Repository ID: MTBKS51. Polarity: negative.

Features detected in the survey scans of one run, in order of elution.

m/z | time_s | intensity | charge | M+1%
1081.132 | 295 | 2.4e1 | - | -
805.010 | 295 | 2.3e1 | - | -
807.015 | 295 | 2.3e1 | - | -
170.836 | 295 | 2.0e1 | - | -
152.046 | 295 | 1.9e1 | - | -
619.036 | 295 | 1.3e1 | - | -
148.041 | 295 | 1.0e1 | - | -
738.057 | 295 | 5.7e1 | - | -
563.130 | 295 | 4.5e1 | - | -
447.123 | 295 | 3.6e1 | - | -
595.115 | 295 | 2.2e1 | - | -
549.129 | 295 | 2.1e1 | - | -
481.997 | 295 | 2.0e1 | - | -
809.304 | 295 | 1.2e1 | - | -
778.045 | 296 | 1.8e1 | - | -
343.110 | 296 | 1.6e1 | - | -
358.137 | 296 | 1.4e1 | - | -
137.010 | 296 | 5.7e1 | - | -
823.286 | 296 | 2.9e1 | - | -
356.093 | 296 | 1.3e1 | - | -
833.976 | 296 | 1.2e1 | - | -
191.065 | 296 | 1.0e1 | - | -
1112.065 | 297 | 1.0e1 | - | -
351.149 | 297 | 4.7e1 | - | -
1041.152 | 298 | 2.7e1 | - | -
395.982 | 298 | 2.4e1 | - | -
307.160 | 298 | 3.2e1 | - | -
618.048 | 298 | 1.6e1 | - | -
163.039 | 299 | 5.1e1 | - | -
745.046 | 299 | 3.7e1 | - | -
738.042 | 299 | 2.4e1 | - | -
831.966 | 299 | 2.0e1 | - | -
681.133 | 299 | 1.9e1 | - | -
804.998 | 299 | 1.7e1 | - | -
1466.108 | 299 | 1.6e1 | - | -
787.981 | 299 | 1.3e1 | - | -
1104.113 | 299 | 9.6e0 | - | -
775.056 | 299 | 9.1e0 | - | -
1125.057 | 299 | 5.1e1 | - | -
499.907 | 299 | 4.9e1 | - | -
1126.042 | 299 | 4.6e1 | - | -
178.058 | 299 | 4.3e1 | - | -
802.989 | 299 | 3.0e1 | 1 | 57
135.043 | 299 | 2.1e1 | - | -
442.955 | 299 | 2.1e1 | - | -
666.117 | 299 | 2.0e1 | - | -
150.027 | 299 | 1.8e1 | - | -
729.219 | 299 | 1.6e1 | - | -
774.022 | 299 | 1.4e1 | - | -
798.972 | 299 | 1.4e1 | - | -
396.976 | 300 | 4.1e1 | - | -
716.034 | 300 | 3.7e1 | - | -
143.949 | 300 | 3.5e1 | - | -
231.930 | 300 | 2.6e1 | - | -
726.077 | 300 | 1.0e1 | - | -
709.116 | 300 | 8.8e0 | - | -
187.939 | 300 | 4.8e1 | - | -
711.144 | 300 | 3.0e1 | - | -
563.123 | 300 | 2.2e1 | - | -
183.013 | 300 | 1.7e1 | - | -
428.958 | 300 | 1.6e1 | - | -
562.129 | 301 | 2.7e1 | - | -
830.993 | 301 | 2.3e1 | - | -
203.934 | 301 | 1.3e1 | - | -
494.069 | 301 | 5.7e1 | - | -
477.055 | 302 | 9.3e0 | - | -
183.018 | 303 | 2.1e1 | - | -
446.109 | 303 | 1.0e1 | - | -
519.184 | 304 | 5.9e1 | - | -
499.165 | 304 | 5.2e1 | - | -
618.098 | 305 | 2.6e1 | 1 | 62
193.049 | 305 | 1.7e1 | - | -
853.311 | 305 | 5.1e0 | - | -
807.266 | 305 | 2.1e1 | - | -
571.242 | 305 | 1.7e1 | - | -
729.028 | 305 | 6.1e0 | - | -
417.150 | 306 | 2.7e1 | - | -
172.829 | 306 | 1.9e1 | - | -
115.916 | 306 | 8.1e0 | - | -
634.248 | 306 | 6.1e0 | - | -
730.238 | 306 | 5.1e0 | - | -
119.049 | 307 | 3.4e1 | - | -
665.138 | 307 | 1.1e1 | - | -
549.133 | 307 | 6.1e0 | - | -
615.199 | 307 | 2.3e1 | - | -
562.122 | 307 | 1.1e1 | - | -
125.877 | 307 | 8.1e0 | - | -
656.096 | 308 | 2.5e1 | - | -
415.196 | 308 | 2.2e1 | - | -
146.932 | 308 | 1.4e1 | - | -
257.126 | 309 | 2.3e1 | - | -
753.222 | 309 | 9.1e0 | - | -
537.325 | 310 | 1.8e1 | - | -
206.967 | 310 | 1.1e1 | - | -
730.027 | 310 | 3.5e1 | - | -
539.333 | 311 | 7.1e0 | - | -
161.041 | 311 | 9.8e0 | - | -
577.314 | 311 | 6.1e0 | - | -
134.866 | 312 | 1.1e1 | - | -
533.153 | 312 | 3.2e1 | - | -
